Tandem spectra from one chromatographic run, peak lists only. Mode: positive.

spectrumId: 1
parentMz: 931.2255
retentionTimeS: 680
mz: [929.224, 931.225, 357.067, 355.071, 356.070, 373.100, 299.062, 431.089, 358.067, 361.027, 432.086, 371.102, 359.029, 360.030, 430.094, 359.067, 372.102, 224.065, 285.010, 300.070, 225.059, 281.049, 429.094, 301.059, 282.052, 417.033, 297.079, 223.064, 375.096, 374.099, 73.046, 448.116, 286.011, 302.063, 341.020, 239.090]
intensity: [1000, 889, 513, 460, 338, 260, 203, 199, 181, 169, 134, 124, 122, 120, 117, 117, 111, 101, 94, 92, 83, 78, 75, 73, 67, 66, 62, 62, 61, 57, 54, 50, 46, 46, 42, 42]

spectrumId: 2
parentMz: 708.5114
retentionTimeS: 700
mz: [663.456, 551.328, 607.395, 495.269, 608.398, 552.334, 664.458, 496.268, 439.193, 665.465, 497.276, 311.146, 666.459, 665.000, 90.976, 551.139, 610.411, 179.068, 123.040]
intensity: [1000, 980, 923, 685, 405, 330, 316, 272, 125, 118, 77, 76, 58, 56, 56, 46, 46, 45, 44]

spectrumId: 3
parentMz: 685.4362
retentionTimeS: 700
mz: [685.436]
intensity: [1000]

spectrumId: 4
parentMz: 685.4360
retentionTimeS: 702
mz: [685.436]
intensity: [1000]

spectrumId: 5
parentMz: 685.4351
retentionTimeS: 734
mz: [685.435, 216.922, 197.076, 156.985, 482.972, 218.921, 158.964, 237.115, 173.021, 90.977]
intensity: [1000, 84, 48, 45, 45, 43, 43, 42, 41, 36]

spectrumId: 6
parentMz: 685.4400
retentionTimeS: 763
mz: [685.437, 158.963, 226.951, 216.924, 90.976, 156.989, 309.994, 196.977, 683.595]
intensity: [1000, 184, 135, 96, 67, 63, 48, 48, 47]

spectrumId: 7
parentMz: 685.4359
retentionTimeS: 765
mz: [685.437, 226.951, 158.964, 683.436, 135.003, 176.068, 175.033, 683.631, 216.928, 181.947, 221.119, 161.026]
intensity: [1000, 335, 131, 91, 80, 78, 68, 63, 58, 53, 53, 52]

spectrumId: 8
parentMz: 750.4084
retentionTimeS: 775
mz: [709.382, 711.384, 710.382, 226.952, 712.385, 90.976, 158.963, 713.392, 162.999, 132.988, 216.924]
intensity: [1000, 497, 469, 258, 207, 66, 66, 52, 46, 44, 42]

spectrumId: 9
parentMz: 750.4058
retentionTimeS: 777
mz: [709.378, 711.380, 710.380, 226.951, 712.382, 216.922, 176.063, 184.892, 175.032, 158.964, 190.047]
intensity: [1000, 539, 359, 276, 216, 105, 65, 63, 59, 57, 55]

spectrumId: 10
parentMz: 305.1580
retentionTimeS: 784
mz: [305.156, 80.949, 303.141, 288.199, 91.055]
intensity: [1000, 209, 111, 59, 48]

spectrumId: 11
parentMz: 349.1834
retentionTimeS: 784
mz: [349.184, 184.893, 347.176]
intensity: [1000, 94, 70]

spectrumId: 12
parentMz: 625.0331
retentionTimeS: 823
mz: [622.029, 623.032, 540.007, 477.989]
intensity: [1000, 188, 118, 46]

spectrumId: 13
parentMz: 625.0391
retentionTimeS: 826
mz: [622.029, 623.032, 540.006, 477.990]
intensity: [1000, 185, 119, 47]

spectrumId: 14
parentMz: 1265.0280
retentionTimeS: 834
mz: [644.011, 645.009, 622.042, 643.921]
intensity: [1000, 172, 104, 55]

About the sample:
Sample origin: Homo sapiens
Mass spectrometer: maXis
Material: blood plasma
Clinical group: AIDS
Extract: ethanol-water (9:1)
Method: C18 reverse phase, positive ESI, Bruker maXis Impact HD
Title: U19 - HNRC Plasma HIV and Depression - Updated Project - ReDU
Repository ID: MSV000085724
